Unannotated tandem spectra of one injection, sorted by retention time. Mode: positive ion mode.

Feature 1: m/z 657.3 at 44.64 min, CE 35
511.3 (I=100)
495.3 (I=46)
275.1 (I=42)
493.3 (I=37)
291.2 (I=27)
204.1 (I=20)
640.4 (I=19)
639.4 (I=13)
220.1 (I=9)
437.2 (I=9)

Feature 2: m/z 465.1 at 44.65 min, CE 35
304.1 (I=100)
303.1 (I=47)
448.2 (I=5)

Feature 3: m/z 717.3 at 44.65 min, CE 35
511.3 (I=100)
493.3 (I=48)
555.3 (I=45)
291.2 (I=37)
275.2 (I=36)
700.5 (I=25)
571.3 (I=21)
699.4 (I=11)
220.1 (I=11)
497.2 (I=11)

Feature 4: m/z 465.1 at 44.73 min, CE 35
303.0 (I=100)

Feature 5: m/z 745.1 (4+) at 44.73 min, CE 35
787.2 (I=100)
619.4 (I=63)
1123.7 (I=35)
1067.1 (I=23)
1180.2 (I=19)
749.5 (I=17)
732.4 (I=15)
711.8 (I=14)
1010.6 (I=12)
781.2 (I=12)

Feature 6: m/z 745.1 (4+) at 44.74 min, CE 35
787.2 (I=100)
619.4 (I=65)
1123.8 (I=44)
1180.2 (I=22)
711.9 (I=21)
1067.2 (I=19)
732.4 (I=16)
749.6 (I=15)
1010.6 (I=15)
620.4 (I=12)

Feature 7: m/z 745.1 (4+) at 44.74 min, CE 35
787.0 (I=100)
619.4 (I=90)
1123.5 (I=43)
1180.0 (I=32)
711.7 (I=30)
1067.0 (I=29)
732.4 (I=22)
749.4 (I=21)
1010.5 (I=20)
674.0 (I=16)

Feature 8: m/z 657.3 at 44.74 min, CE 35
511.3 (I=100)
495.3 (I=43)
275.2 (I=41)
493.3 (I=35)
291.1 (I=27)
640.4 (I=21)
204.0 (I=20)
220.1 (I=11)
437.3 (I=8)
639.4 (I=7)

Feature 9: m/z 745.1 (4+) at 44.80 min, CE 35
787.2 (I=100)
619.4 (I=61)
1123.7 (I=33)
1180.3 (I=20)
1067.1 (I=16)
711.7 (I=14)
749.6 (I=14)
781.4 (I=13)
732.4 (I=12)
1010.4 (I=11)

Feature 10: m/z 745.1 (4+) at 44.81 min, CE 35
787.2 (I=100)
619.3 (I=62)
1123.7 (I=35)
1180.2 (I=22)
1010.7 (I=17)
711.8 (I=17)
1066.9 (I=14)
620.4 (I=13)
749.6 (I=13)
674.1 (I=12)

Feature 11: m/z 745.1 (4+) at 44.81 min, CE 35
787.1 (I=100)
619.4 (I=61)
1123.5 (I=34)
1067.0 (I=22)
1180.1 (I=18)
1010.4 (I=18)
711.7 (I=15)
732.5 (I=15)
749.5 (I=14)
873.8 (I=11)

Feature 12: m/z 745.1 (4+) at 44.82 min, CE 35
787.3 (I=100)
619.4 (I=58)
1123.8 (I=35)
749.6 (I=16)
620.4 (I=14)
732.5 (I=13)
1067.7 (I=13)
1180.8 (I=13)
712.2 (I=11)
674.2 (I=10)

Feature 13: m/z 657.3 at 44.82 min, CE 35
511.3 (I=100)
495.3 (I=46)
493.4 (I=41)
275.2 (I=38)
291.2 (I=27)
640.4 (I=21)
204.0 (I=20)
220.1 (I=12)
639.5 (I=9)
437.3 (I=7)

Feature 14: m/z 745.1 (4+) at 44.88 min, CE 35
787.2 (I=100)
619.4 (I=59)
1123.6 (I=35)
1180.2 (I=20)
1067.1 (I=16)
711.8 (I=16)
732.6 (I=13)
674.1 (I=13)
749.6 (I=12)
1010.5 (I=12)

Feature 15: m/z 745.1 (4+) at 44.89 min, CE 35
787.2 (I=100)
619.4 (I=60)
1180.4 (I=27)
1123.5 (I=21)
1067.2 (I=20)
1124.2 (I=19)
749.6 (I=17)
711.8 (I=16)
732.4 (I=14)
620.3 (I=13)

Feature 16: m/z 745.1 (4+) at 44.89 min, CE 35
787.0 (I=100)
619.3 (I=60)
1123.5 (I=31)
1067.0 (I=27)
1180.1 (I=20)
749.4 (I=18)
732.5 (I=15)
711.7 (I=14)
1010.4 (I=14)
781.1 (I=8)

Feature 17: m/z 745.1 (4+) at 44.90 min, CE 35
787.3 (I=100)
619.4 (I=57)
1123.8 (I=34)
1067.2 (I=21)
1180.3 (I=17)
732.4 (I=16)
711.8 (I=15)
620.4 (I=13)
749.6 (I=11)
1011.1 (I=10)

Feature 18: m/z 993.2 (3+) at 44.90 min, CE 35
1180.2 (I=100)
619.4 (I=31)
1123.6 (I=31)
1310.3 (I=12)
732.5 (I=9)
1066.9 (I=5)
1353.6 (I=3)

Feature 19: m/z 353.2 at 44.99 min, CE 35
335.1 (I=100)
336.0 (I=47)
317.2 (I=14)
207.1 (I=11)
318.2 (I=7)
224.1 (I=5)
308.1 (I=5)
290.2 (I=4)
209.1 (I=4)
289.2 (I=3)

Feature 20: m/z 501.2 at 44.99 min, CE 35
177.0 (I=100)
339.0 (I=76)
321.0 (I=19)
483.4 (I=4)
405.3 (I=4)
420.3 (I=4)
236.2 (I=4)
331.9 (I=4)
474.4 (I=4)
482.8 (I=4)

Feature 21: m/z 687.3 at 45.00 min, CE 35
511.2 (I=100)
525.3 (I=67)
493.4 (I=52)
275.2 (I=40)
291.2 (I=37)
541.3 (I=34)
670.4 (I=29)
220.1 (I=17)
204.1 (I=17)
669.4 (I=15)

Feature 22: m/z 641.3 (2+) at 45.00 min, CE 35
1095.2 (I=100)
1024.3 (I=29)
623.3 (I=9)
187.1 (I=9)
759.2 (I=8)
838.4 (I=7)
885.8 (I=5)
760.0 (I=5)
258.2 (I=5)
591.4 (I=4)

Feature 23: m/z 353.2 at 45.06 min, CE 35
335.1 (I=100)
336.1 (I=54)
317.1 (I=15)
207.0 (I=9)
318.1 (I=8)
206.0 (I=5)
307.0 (I=5)
308.1 (I=5)
224.1 (I=4)
209.1 (I=4)

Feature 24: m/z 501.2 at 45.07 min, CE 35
339.0 (I=100)
177.0 (I=85)
321.2 (I=26)
492.1 (I=16)
482.1 (I=12)
483.5 (I=9)
465.5 (I=6)
411.4 (I=5)
357.3 (I=4)
439.1 (I=4)

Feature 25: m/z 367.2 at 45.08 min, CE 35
349.3 (I=100)
307.1 (I=74)
334.9 (I=44)
345.2 (I=36)
321.2 (I=34)
357.5 (I=27)
361.3 (I=20)
339.3 (I=18)
267.1 (I=18)
346.3 (I=18)

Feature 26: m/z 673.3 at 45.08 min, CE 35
511.3 (I=100)
291.2 (I=77)
527.3 (I=51)
509.4 (I=39)
220.0 (I=29)
656.4 (I=22)
655.3 (I=16)
219.1 (I=16)
437.3 (I=15)
275.1 (I=13)

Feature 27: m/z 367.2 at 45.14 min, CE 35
349.2 (I=100)
335.1 (I=26)
339.3 (I=14)
321.1 (I=14)
303.2 (I=11)
308.4 (I=9)
331.4 (I=7)
321.8 (I=7)
248.8 (I=7)
277.1 (I=6)

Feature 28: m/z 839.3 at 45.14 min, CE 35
821.3 (I=100)
759.0 (I=90)
810.6 (I=79)
800.6 (I=77)
820.4 (I=76)
471.2 (I=62)
714.0 (I=56)
676.4 (I=54)
309.2 (I=49)
811.5 (I=49)

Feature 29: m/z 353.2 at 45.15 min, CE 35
335.1 (I=100)
336.1 (I=71)
317.0 (I=13)
318.1 (I=8)
207.0 (I=5)
209.1 (I=4)
224.0 (I=4)
289.1 (I=4)
307.0 (I=3)
189.1 (I=3)

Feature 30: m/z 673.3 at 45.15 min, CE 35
511.3 (I=100)
291.1 (I=66)
527.3 (I=63)
509.3 (I=37)
220.1 (I=34)
655.4 (I=23)
219.0 (I=20)
656.3 (I=18)
275.2 (I=14)
437.3 (I=12)

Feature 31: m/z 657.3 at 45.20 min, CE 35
511.3 (I=100)
275.1 (I=58)
495.3 (I=56)
493.3 (I=56)
291.2 (I=40)
204.2 (I=22)
220.1 (I=16)
640.4 (I=16)
437.2 (I=15)
639.3 (I=13)

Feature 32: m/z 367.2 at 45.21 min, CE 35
349.3 (I=100)
350.3 (I=49)
357.6 (I=35)
348.7 (I=27)
268.9 (I=19)
358.6 (I=18)
335.1 (I=16)
339.2 (I=16)
132.1 (I=16)
307.1 (I=15)

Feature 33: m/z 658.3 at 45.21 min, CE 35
511.3 (I=100)
275.2 (I=63)
493.4 (I=54)
495.4 (I=50)
512.3 (I=44)
291.2 (I=44)
494.4 (I=31)
204.0 (I=27)
220.1 (I=26)
496.4 (I=22)

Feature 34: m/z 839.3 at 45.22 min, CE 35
825.4 (I=100)
821.1 (I=48)
751.8 (I=40)
633.1 (I=32)
466.4 (I=28)
819.8 (I=28)
308.8 (I=26)
471.1 (I=24)
816.6 (I=24)
676.3 (I=21)

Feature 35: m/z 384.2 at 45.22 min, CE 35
366.3 (I=100)
367.0 (I=43)
348.3 (I=35)
349.1 (I=30)
338.3 (I=28)
374.7 (I=22)
294.2 (I=16)
352.9 (I=13)
252.0 (I=10)
297.3 (I=9)

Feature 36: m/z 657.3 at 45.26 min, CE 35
511.3 (I=100)
275.1 (I=57)
493.3 (I=55)
495.3 (I=45)
291.1 (I=39)
204.1 (I=24)
220.0 (I=18)
640.3 (I=16)
639.4 (I=12)
437.1 (I=11)

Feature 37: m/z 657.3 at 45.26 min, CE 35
511.3 (I=100)
275.2 (I=64)
493.4 (I=60)
512.4 (I=51)
495.3 (I=48)
291.1 (I=42)
494.3 (I=30)
220.1 (I=26)
204.1 (I=24)
496.4 (I=23)

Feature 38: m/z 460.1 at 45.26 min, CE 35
268.1 (I=100)
193.0 (I=29)
250.1 (I=3)

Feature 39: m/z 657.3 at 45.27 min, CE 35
512.3 (I=100)
494.3 (I=56)
275.2 (I=44)
496.3 (I=42)
495.5 (I=40)
276.2 (I=36)
511.3 (I=32)
291.1 (I=28)
513.3 (I=28)
292.2 (I=27)

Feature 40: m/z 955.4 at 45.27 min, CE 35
911.3 (I=100)
587.4 (I=45)
919.7 (I=40)
749.2 (I=40)
793.2 (I=36)
774.9 (I=35)
901.3 (I=32)
788.5 (I=31)
937.1 (I=29)
937.9 (I=24)

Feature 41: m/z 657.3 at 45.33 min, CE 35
511.2 (I=100)
493.3 (I=57)
495.4 (I=51)
275.2 (I=51)
291.2 (I=37)
204.1 (I=22)
220.1 (I=16)
640.4 (I=16)
437.2 (I=14)
639.4 (I=11)

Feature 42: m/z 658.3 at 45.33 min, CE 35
511.3 (I=100)
275.2 (I=69)
493.4 (I=66)
495.4 (I=56)
291.2 (I=46)
512.3 (I=38)
204.1 (I=31)
494.5 (I=25)
220.0 (I=24)
640.4 (I=20)

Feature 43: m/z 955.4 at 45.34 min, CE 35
911.3 (I=100)
937.3 (I=70)
749.3 (I=57)
793.2 (I=56)
587.3 (I=28)
886.7 (I=27)
613.2 (I=25)
775.3 (I=20)
461.2 (I=19)
909.9 (I=19)

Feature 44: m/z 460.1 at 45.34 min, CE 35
268.1 (I=100)
193.0 (I=30)
250.0 (I=3)

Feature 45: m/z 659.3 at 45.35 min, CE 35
512.3 (I=100)
494.4 (I=64)
496.3 (I=51)
513.3 (I=50)
276.1 (I=50)
275.2 (I=47)
495.4 (I=46)
291.2 (I=36)
204.1 (I=34)
641.4 (I=32)

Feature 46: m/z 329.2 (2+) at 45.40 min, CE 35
495.3 (I=100)
163.0 (I=78)
511.3 (I=49)
147.0 (I=40)

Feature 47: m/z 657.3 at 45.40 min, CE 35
512.3 (I=100)
494.3 (I=57)
496.3 (I=48)
275.2 (I=46)
276.1 (I=44)
495.4 (I=35)
204.0 (I=32)
513.3 (I=30)
291.1 (I=29)
511.3 (I=29)

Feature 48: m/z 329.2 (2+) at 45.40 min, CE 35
495.3 (I=100)
162.9 (I=82)
511.3 (I=47)
146.9 (I=37)
496.3 (I=9)
512.4 (I=4)
164.0 (I=2)

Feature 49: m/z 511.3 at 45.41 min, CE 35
291.1 (I=100)
275.2 (I=88)
493.3 (I=55)
220.0 (I=26)
204.0 (I=21)
219.1 (I=3)
203.3 (I=3)
349.3 (I=3)
163.0 (I=3)
494.3 (I=3)

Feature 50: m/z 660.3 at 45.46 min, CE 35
513.4 (I=100)
495.3 (I=73)
512.4 (I=72)
497.3 (I=57)
276.2 (I=50)
496.3 (I=44)
275.2 (I=42)
494.4 (I=41)
642.4 (I=35)
292.2 (I=31)

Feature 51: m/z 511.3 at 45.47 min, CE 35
291.2 (I=100)
275.2 (I=87)
493.3 (I=60)
204.0 (I=27)
220.1 (I=25)
219.2 (I=3)
162.9 (I=3)
349.3 (I=3)
494.3 (I=2)

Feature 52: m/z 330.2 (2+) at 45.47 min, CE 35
496.3 (I=100)
162.9 (I=79)
512.3 (I=44)
146.9 (I=37)
495.3 (I=29)
164.0 (I=23)
511.3 (I=14)
148.0 (I=12)
497.3 (I=4)

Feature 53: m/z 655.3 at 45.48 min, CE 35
627.5 (I=100)
289.2 (I=78)
364.3 (I=71)
463.3 (I=65)
491.0 (I=62)
408.4 (I=56)
421.3 (I=36)
219.9 (I=27)
204.2 (I=25)

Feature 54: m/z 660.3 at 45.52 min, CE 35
513.3 (I=100)
495.4 (I=69)
512.3 (I=60)
497.3 (I=54)
276.1 (I=50)
496.3 (I=45)
275.1 (I=39)
292.1 (I=36)
494.4 (I=36)
642.3 (I=33)

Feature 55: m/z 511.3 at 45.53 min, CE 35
291.1 (I=100)
275.2 (I=81)
493.3 (I=54)
220.0 (I=25)
204.1 (I=24)
365.3 (I=3)
349.3 (I=3)
163.0 (I=3)
219.1 (I=3)
146.9 (I=2)

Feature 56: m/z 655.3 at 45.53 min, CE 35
627.3 (I=100)
509.4 (I=24)
491.4 (I=21)
275.1 (I=21)
204.0 (I=17)
336.5 (I=9)
638.6 (I=7)
273.2 (I=7)
584.2 (I=7)
599.5 (I=5)

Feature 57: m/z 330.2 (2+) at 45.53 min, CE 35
496.3 (I=100)
162.9 (I=95)
495.5 (I=52)
512.3 (I=47)
146.9 (I=42)
164.0 (I=27)
511.3 (I=17)
147.9 (I=14)
497.3 (I=5)
513.3 (I=2)

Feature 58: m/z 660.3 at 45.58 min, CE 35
513.3 (I=100)
495.4 (I=56)
497.3 (I=52)
496.3 (I=43)
276.2 (I=42)
512.3 (I=42)
494.6 (I=40)
275.2 (I=38)
292.2 (I=32)
642.4 (I=31)

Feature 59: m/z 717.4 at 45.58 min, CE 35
511.2 (I=100)
493.3 (I=84)
275.2 (I=56)
291.2 (I=49)
555.4 (I=49)
571.3 (I=25)
700.4 (I=20)
497.3 (I=16)
220.0 (I=15)
219.1 (I=12)

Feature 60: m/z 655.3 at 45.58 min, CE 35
627.4 (I=100)
509.3 (I=22)
491.2 (I=18)
435.0 (I=17)
275.0 (I=10)
638.3 (I=7)
363.5 (I=5)
637.6 (I=5)
375.3 (I=4)
204.0 (I=4)

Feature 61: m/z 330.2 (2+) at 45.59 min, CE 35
496.3 (I=100)
162.9 (I=79)
512.3 (I=43)
146.9 (I=41)
495.3 (I=30)
163.9 (I=24)
511.4 (I=18)
148.0 (I=12)
497.5 (I=4)

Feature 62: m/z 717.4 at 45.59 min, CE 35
511.3 (I=100)
493.4 (I=81)
275.2 (I=56)
291.2 (I=52)
555.3 (I=50)
512.4 (I=29)
494.3 (I=24)
700.4 (I=23)
571.3 (I=22)
556.4 (I=18)

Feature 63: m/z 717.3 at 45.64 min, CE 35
511.3 (I=100)
493.4 (I=76)
555.3 (I=50)
275.1 (I=46)
291.2 (I=45)
571.3 (I=27)
700.4 (I=16)
699.5 (I=15)
497.3 (I=14)
219.1 (I=13)

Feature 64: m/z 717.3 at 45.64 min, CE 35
511.3 (I=100)
493.3 (I=88)
275.1 (I=57)
555.3 (I=49)
291.2 (I=49)
512.4 (I=26)
700.4 (I=24)
571.3 (I=23)
494.4 (I=22)
220.1 (I=16)

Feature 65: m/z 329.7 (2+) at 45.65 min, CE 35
495.3 (I=100)
163.0 (I=80)
511.3 (I=47)
146.9 (I=39)
496.3 (I=8)
512.3 (I=3)

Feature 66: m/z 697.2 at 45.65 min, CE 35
679.4 (I=100)
550.5 (I=91)
470.1 (I=75)
534.3 (I=74)
687.0 (I=59)
535.6 (I=57)
517.0 (I=56)
648.9 (I=50)
561.3 (I=37)
668.4 (I=37)

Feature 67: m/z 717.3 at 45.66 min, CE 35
512.3 (I=100)
494.4 (I=84)
556.3 (I=49)
275.2 (I=48)
291.2 (I=41)
511.3 (I=35)
292.2 (I=32)
493.4 (I=30)
276.2 (I=30)
701.3 (I=28)

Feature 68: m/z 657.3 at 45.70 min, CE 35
511.3 (I=100)
493.3 (I=64)
495.3 (I=58)
275.1 (I=57)
291.2 (I=44)
204.1 (I=27)
640.4 (I=21)
220.1 (I=19)
437.3 (I=14)
639.4 (I=14)

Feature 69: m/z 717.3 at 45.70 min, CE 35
511.4 (I=100)
493.4 (I=62)
275.1 (I=44)
291.1 (I=39)
555.4 (I=38)
571.3 (I=18)
220.1 (I=17)
700.4 (I=15)
699.5 (I=12)
204.1 (I=11)

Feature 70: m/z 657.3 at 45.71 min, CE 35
511.3 (I=100)
275.2 (I=74)
493.4 (I=67)
512.3 (I=57)
495.3 (I=56)
291.1 (I=50)
204.1 (I=38)
494.3 (I=28)
220.1 (I=28)
496.3 (I=28)

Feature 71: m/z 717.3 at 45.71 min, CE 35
511.3 (I=100)
493.3 (I=79)
275.2 (I=56)
291.1 (I=52)
555.3 (I=50)
512.3 (I=31)
571.3 (I=22)
494.3 (I=22)
220.0 (I=19)
700.4 (I=16)

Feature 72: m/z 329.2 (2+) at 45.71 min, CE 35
495.3 (I=100)
162.9 (I=84)
511.3 (I=48)
146.9 (I=38)

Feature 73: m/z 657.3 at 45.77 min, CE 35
511.3 (I=100)
275.1 (I=59)
493.3 (I=56)
495.3 (I=52)
291.1 (I=37)
204.0 (I=22)
640.4 (I=22)
220.0 (I=16)
437.2 (I=12)
639.4 (I=10)

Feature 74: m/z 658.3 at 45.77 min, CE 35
511.3 (I=100)
275.2 (I=66)
493.3 (I=53)
495.3 (I=46)
291.1 (I=42)
512.4 (I=40)
204.1 (I=29)
494.5 (I=27)
220.0 (I=23)
640.4 (I=21)

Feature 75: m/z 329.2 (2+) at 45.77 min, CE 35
495.3 (I=100)
163.0 (I=77)
511.4 (I=49)
146.9 (I=37)

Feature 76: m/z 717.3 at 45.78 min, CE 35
512.3 (I=100)
494.3 (I=81)
556.3 (I=48)
275.1 (I=38)
511.3 (I=38)
291.1 (I=38)
276.1 (I=31)
493.4 (I=29)
292.1 (I=28)
572.3 (I=23)

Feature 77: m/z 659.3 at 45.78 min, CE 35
512.3 (I=100)
494.4 (I=65)
496.3 (I=58)
275.2 (I=53)
276.2 (I=38)
513.3 (I=34)
291.2 (I=34)
495.3 (I=33)
292.2 (I=30)
511.3 (I=29)

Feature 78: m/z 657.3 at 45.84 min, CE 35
511.3 (I=100)
493.4 (I=60)
275.2 (I=60)
495.4 (I=59)
291.2 (I=43)
204.1 (I=26)
640.4 (I=17)
220.1 (I=17)
437.2 (I=12)
219.0 (I=10)

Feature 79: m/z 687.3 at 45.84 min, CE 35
511.3 (I=100)
493.3 (I=89)
275.2 (I=65)
525.3 (I=60)
291.1 (I=51)
541.3 (I=33)
220.0 (I=24)
670.4 (I=21)
204.0 (I=21)
219.0 (I=18)

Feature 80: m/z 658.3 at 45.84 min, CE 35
511.3 (I=100)
275.1 (I=77)
493.3 (I=64)
512.3 (I=57)
495.3 (I=54)
291.1 (I=43)
204.0 (I=37)
494.3 (I=30)
496.3 (I=28)
640.4 (I=28)

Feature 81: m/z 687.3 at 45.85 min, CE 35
511.3 (I=100)
493.3 (I=95)
275.1 (I=80)
525.3 (I=64)
291.1 (I=59)
220.0 (I=32)
512.3 (I=31)
541.3 (I=31)
670.3 (I=27)
494.4 (I=26)

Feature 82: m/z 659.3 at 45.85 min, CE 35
512.3 (I=100)
494.3 (I=67)
496.3 (I=62)
513.4 (I=56)
495.4 (I=54)
276.1 (I=51)
275.1 (I=50)
291.1 (I=36)
511.4 (I=36)
204.1 (I=35)

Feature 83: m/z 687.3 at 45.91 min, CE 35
511.3 (I=100)
493.3 (I=95)
275.2 (I=67)
525.3 (I=56)
291.1 (I=51)
541.3 (I=32)
220.0 (I=21)
204.1 (I=21)
670.4 (I=20)
219.1 (I=17)

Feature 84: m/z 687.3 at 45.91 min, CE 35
511.3 (I=100)
493.3 (I=98)
275.2 (I=74)
525.2 (I=64)
291.1 (I=57)
512.3 (I=36)
541.3 (I=32)
494.4 (I=31)
220.0 (I=28)
204.1 (I=26)

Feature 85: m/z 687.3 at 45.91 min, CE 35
512.3 (I=100)
494.3 (I=94)
526.3 (I=65)
275.2 (I=54)
276.2 (I=38)
291.2 (I=37)
493.4 (I=37)
292.1 (I=35)
511.3 (I=34)
542.4 (I=33)

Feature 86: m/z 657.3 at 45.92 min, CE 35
512.3 (I=100)
494.4 (I=67)
496.3 (I=60)
275.2 (I=50)
276.2 (I=44)
495.3 (I=34)
291.1 (I=34)
511.3 (I=33)
204.1 (I=30)
513.4 (I=30)

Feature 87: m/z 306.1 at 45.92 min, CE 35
129.9 (I=100)

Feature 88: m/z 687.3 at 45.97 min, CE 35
511.3 (I=100)
493.4 (I=96)
525.3 (I=72)
275.1 (I=68)
291.1 (I=53)
220.1 (I=29)
541.3 (I=28)
204.1 (I=27)
670.4 (I=23)
467.3 (I=19)

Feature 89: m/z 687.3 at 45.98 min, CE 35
511.3 (I=100)
493.3 (I=100)
275.1 (I=74)
525.3 (I=70)
291.2 (I=69)
512.3 (I=39)
494.3 (I=37)
220.0 (I=32)
541.3 (I=30)
670.3 (I=30)

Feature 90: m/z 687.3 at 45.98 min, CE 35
512.3 (I=100)
494.4 (I=89)
526.4 (I=61)
275.2 (I=59)
276.2 (I=43)
493.4 (I=42)
291.2 (I=41)
511.3 (I=34)
220.1 (I=32)
671.4 (I=31)

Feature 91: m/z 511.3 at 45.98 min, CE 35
291.2 (I=100)
275.1 (I=92)
493.3 (I=64)
220.1 (I=24)
204.0 (I=23)
163.0 (I=3)
219.2 (I=3)

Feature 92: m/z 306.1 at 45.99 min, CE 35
129.9 (I=100)

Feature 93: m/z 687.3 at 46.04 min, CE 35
512.3 (I=100)
494.3 (I=98)
275.1 (I=52)
526.3 (I=52)
276.1 (I=47)
291.1 (I=42)
511.4 (I=37)
493.3 (I=36)
542.3 (I=35)
292.2 (I=34)

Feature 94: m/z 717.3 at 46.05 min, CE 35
511.3 (I=100)
493.4 (I=82)
555.3 (I=59)
275.2 (I=56)
291.2 (I=49)
571.3 (I=27)
700.4 (I=20)
220.1 (I=15)
699.4 (I=15)
204.1 (I=14)

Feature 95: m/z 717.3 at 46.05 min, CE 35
511.3 (I=100)
493.3 (I=73)
275.1 (I=63)
291.1 (I=50)
555.3 (I=47)
512.3 (I=25)
494.3 (I=24)
571.3 (I=23)
700.4 (I=23)
220.1 (I=20)

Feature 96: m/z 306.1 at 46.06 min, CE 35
129.9 (I=100)
160.1 (I=5)
288.1 (I=3)

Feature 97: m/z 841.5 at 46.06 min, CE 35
752.4 (I=100)
734.5 (I=24)
639.2 (I=13)
397.0 (I=10)
284.0 (I=7)
824.5 (I=7)
356.2 (I=5)
621.5 (I=4)
735.4 (I=4)
622.4 (I=3)

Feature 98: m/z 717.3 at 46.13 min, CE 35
511.3 (I=100)
493.3 (I=82)
275.2 (I=57)
555.3 (I=52)
291.1 (I=49)
571.3 (I=23)
220.0 (I=17)
700.4 (I=17)
497.3 (I=15)
204.2 (I=12)

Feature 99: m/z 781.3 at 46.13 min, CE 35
737.2 (I=100)
763.3 (I=56)
614.3 (I=28)
575.2 (I=23)
601.2 (I=10)
658.1 (I=8)
619.3 (I=7)
762.7 (I=5)
452.3 (I=4)
719.1 (I=3)

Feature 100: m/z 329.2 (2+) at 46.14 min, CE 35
495.4 (I=100)
162.9 (I=83)
511.3 (I=51)
146.9 (I=39)
315.2 (I=2)

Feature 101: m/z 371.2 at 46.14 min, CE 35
353.1 (I=100)
339.1 (I=43)
208.9 (I=41)
307.1 (I=33)
133.0 (I=29)
211.2 (I=17)
354.9 (I=17)
299.4 (I=14)
362.1 (I=14)
349.1 (I=13)

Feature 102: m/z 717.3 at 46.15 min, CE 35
511.3 (I=100)
493.3 (I=84)
275.1 (I=56)
555.3 (I=48)
291.2 (I=42)
571.3 (I=24)
512.3 (I=23)
494.3 (I=22)
700.4 (I=19)
220.1 (I=17)

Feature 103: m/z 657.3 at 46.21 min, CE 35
511.3 (I=100)
275.2 (I=61)
495.3 (I=59)
493.3 (I=56)
291.2 (I=37)
204.0 (I=24)
640.4 (I=19)
220.0 (I=19)
219.1 (I=12)
639.5 (I=12)

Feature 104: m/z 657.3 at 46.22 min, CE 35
511.3 (I=100)
275.2 (I=70)
493.3 (I=58)
495.3 (I=55)
291.1 (I=47)
512.4 (I=33)
204.1 (I=30)
640.3 (I=24)
220.1 (I=22)
494.3 (I=21)

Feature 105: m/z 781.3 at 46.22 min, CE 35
737.2 (I=100)
763.2 (I=71)
614.3 (I=31)
575.2 (I=26)
601.2 (I=14)
658.1 (I=9)
619.3 (I=8)
452.4 (I=4)
618.7 (I=3)
449.2 (I=3)

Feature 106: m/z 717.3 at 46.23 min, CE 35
511.4 (I=100)
493.4 (I=73)
275.2 (I=57)
555.3 (I=52)
291.1 (I=47)
571.4 (I=24)
700.3 (I=19)
220.1 (I=15)
219.1 (I=11)
497.3 (I=10)

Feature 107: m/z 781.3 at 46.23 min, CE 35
737.2 (I=100)
738.3 (I=83)
764.3 (I=62)
763.3 (I=60)
575.1 (I=26)
614.3 (I=25)
576.3 (I=20)
601.2 (I=19)
615.3 (I=18)
619.2 (I=17)

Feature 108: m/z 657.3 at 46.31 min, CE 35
511.2 (I=100)
493.3 (I=61)
275.2 (I=57)
495.3 (I=57)
291.2 (I=40)
204.1 (I=22)
640.4 (I=22)
220.1 (I=20)
437.2 (I=14)
219.1 (I=12)

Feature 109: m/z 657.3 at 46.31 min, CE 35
511.3 (I=100)
275.2 (I=70)
493.3 (I=65)
495.3 (I=58)
291.1 (I=45)
512.3 (I=38)
204.0 (I=34)
494.4 (I=26)
640.4 (I=25)
220.0 (I=24)

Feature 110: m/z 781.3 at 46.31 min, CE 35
737.2 (I=100)
763.2 (I=88)
575.2 (I=76)
619.1 (I=68)
601.2 (I=42)
614.2 (I=27)
452.3 (I=19)
745.2 (I=8)
658.2 (I=7)
719.3 (I=3)

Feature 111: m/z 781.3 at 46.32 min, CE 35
763.3 (I=100)
737.2 (I=78)
619.2 (I=75)
764.2 (I=73)
575.2 (I=69)
738.2 (I=51)
576.3 (I=46)
601.2 (I=43)
620.1 (I=33)
602.2 (I=30)

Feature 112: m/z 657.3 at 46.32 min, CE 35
512.3 (I=100)
494.4 (I=60)
496.3 (I=59)
275.1 (I=51)
495.3 (I=41)
276.1 (I=37)
511.4 (I=37)
291.1 (I=34)
204.1 (I=34)
513.3 (I=31)

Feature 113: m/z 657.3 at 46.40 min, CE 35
511.3 (I=100)
495.3 (I=59)
275.2 (I=57)
493.4 (I=57)
291.2 (I=42)
204.0 (I=27)
640.4 (I=21)
220.1 (I=21)
437.3 (I=13)
639.4 (I=12)

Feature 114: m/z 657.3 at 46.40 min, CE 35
511.3 (I=100)
275.2 (I=65)
493.3 (I=58)
495.3 (I=56)
291.2 (I=41)
204.1 (I=35)
512.3 (I=32)
220.1 (I=23)
640.4 (I=23)
494.3 (I=21)

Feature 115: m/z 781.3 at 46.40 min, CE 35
575.2 (I=100)
619.2 (I=86)
576.2 (I=80)
620.2 (I=76)
764.2 (I=73)
601.2 (I=52)
763.2 (I=51)
738.2 (I=47)
602.3 (I=44)
737.2 (I=36)

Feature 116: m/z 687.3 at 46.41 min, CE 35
511.3 (I=100)
493.4 (I=87)
275.1 (I=64)
525.4 (I=63)
291.2 (I=50)
541.3 (I=32)
670.4 (I=25)
220.1 (I=21)
204.0 (I=18)
219.1 (I=18)

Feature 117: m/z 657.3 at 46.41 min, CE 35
512.3 (I=100)
494.4 (I=58)
496.3 (I=57)
275.2 (I=45)
276.1 (I=39)
495.3 (I=36)
513.3 (I=35)
204.1 (I=33)
291.2 (I=33)
292.2 (I=28)

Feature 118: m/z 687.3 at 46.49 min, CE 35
511.3 (I=100)
493.3 (I=94)
275.2 (I=67)
525.3 (I=58)
291.2 (I=48)
541.4 (I=31)
220.0 (I=27)
670.4 (I=23)
467.3 (I=20)
204.1 (I=19)

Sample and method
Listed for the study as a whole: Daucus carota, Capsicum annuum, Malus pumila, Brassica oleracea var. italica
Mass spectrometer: LTQ-FT (Thermo Fisher Scientific)
This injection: isolate: KDRI2022_SE62_KP002; tissue: stalk and floret; organism: Brassica oleracea var. italica
Dataset: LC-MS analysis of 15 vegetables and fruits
